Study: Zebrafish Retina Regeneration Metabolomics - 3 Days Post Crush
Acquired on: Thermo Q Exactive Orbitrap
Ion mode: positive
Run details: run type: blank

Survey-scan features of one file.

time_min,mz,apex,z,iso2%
3.94,148.097,5.1e4,-,-
3.94,200.859,4.1e4,-,-
3.94,359.290,3.9e4,-,-
3.94,108.074,2.5e4,-,-
3.94,240.131,2.5e4,-,-
3.95,204.138,2.8e4,-,-
3.97,173.117,3.2e4,-,-
3.97,157.134,2.9e4,-,-
3.99,75.100,2.9e4,-,-
3.99,126.101,2.8e4,-,-
4.01,264.188,5.1e4,-,-
4.01,212.100,2.3e4,-,-
4.02,181.139,2.4e4,-,-
4.04,137.107,3.7e4,-,-
4.04,101.079,3.0e4,-,-
4.06,130.098,4.3e4,-,-
4.06,217.113,3.8e4,-,-
4.06,139.087,3.8e4,-,-
4.08,242.284,2.9e4,-,-
4.08,141.139,2.8e4,-,-
4.09,330.008,3.3e4,-,-
4.11,307.044,5.3e4,-,-
4.11,269.088,5.1e4,-,-
4.13,126.055,3.6e4,-,-
4.15,172.851,4.4e4,-,-
4.16,206.139,4.1e4,-,-
4.16,100.051,3.7e4,-,-
4.16,75.056,2.5e4,-,-
4.16,302.745,2.4e4,-,-
4.18,185.117,4.8e4,-,-
4.18,255.063,4.7e4,-,-
4.20,99.056,2.8e4,-,-
4.20,88.040,2.5e4,-,-
4.20,75.100,2.5e4,-,-
4.23,128.057,4.7e4,-,-
4.23,334.303,2.4e4,-,-
4.23,101.108,2.2e4,-,-
4.23,154.097,2.2e4,-,-
4.25,108.045,2.8e4,-,-
4.27,140.082,4.6e4,-,-
4.27,98.920,4.6e4,-,-
4.27,116.082,4.3e4,-,-
4.27,249.144,3.1e4,-,-
4.27,332.279,2.7e4,-,-
4.27,240.131,2.4e4,-,-
4.29,147.076,5.1e4,-,-
4.29,165.131,4.4e4,-,-
4.29,148.097,3.7e4,-,-
4.29,230.810,3.5e4,-,-
4.29,99.044,2.6e4,-,-
4.29,143.070,2.3e4,-,-
4.32,103.039,2.8e4,-,-
4.32,137.107,2.5e4,-,-
4.34,393.291,3.1e4,-,-
4.34,252.188,2.9e4,-,-
4.34,192.138,2.6e4,-,-
4.34,84.045,2.2e4,-,-
4.36,196.878,5.5e4,-,-
4.36,406.683,3.7e4,-,-
4.36,131.070,2.5e4,-,-
4.37,304.742,3.5e4,-,-
4.37,171.076,2.9e4,-,-
4.37,447.347,2.7e4,-,-
4.37,151.075,2.6e4,-,-
4.37,108.074,2.4e4,-,-
4.39,328.756,3.4e4,-,-
4.39,227.164,3.1e4,-,-
4.39,186.149,3.0e4,-,-
4.39,164.092,2.9e4,-,-
4.41,290.766,4.1e4,-,-
4.41,404.686,4.1e4,-,-
4.41,187.133,3.3e4,-,-
4.41,214.253,2.1e4,-,-
4.43,240.131,2.3e4,-,-
4.44,330.753,5.5e4,-,-
4.44,420.319,3.5e4,-,-
4.44,115.089,3.2e4,-,-
4.44,191.128,2.6e4,-,-
4.44,318.264,2.3e4,-,-
4.46,126.066,5.4e4,-,-
4.46,228.813,3.9e4,-,-
4.46,137.060,2.6e4,-,-
4.46,97.040,2.3e4,-,-
4.48,120.081,3.5e4,-,-
4.48,129.102,2.4e4,-,-
4.49,216.833,3.2e4,-,-
4.49,213.149,2.8e4,-,-
4.49,212.201,2.7e4,-,-
4.49,283.224,2.7e4,-,-
4.53,274.792,5.4e4,-,-
4.53,306.272,2.4e4,-,-
4.55,210.134,4.8e4,-,-
4.55,238.862,4.6e4,-,-
4.55,388.712,4.2e4,-,-
4.55,345.087,3.7e4,-,-
4.55,178.134,2.0e4,-,-
4.56,390.709,3.5e4,-,-
4.58,109.076,3.1e4,-,-
4.60,314.779,4.5e4,-,-
4.60,332.750,3.2e4,-,-
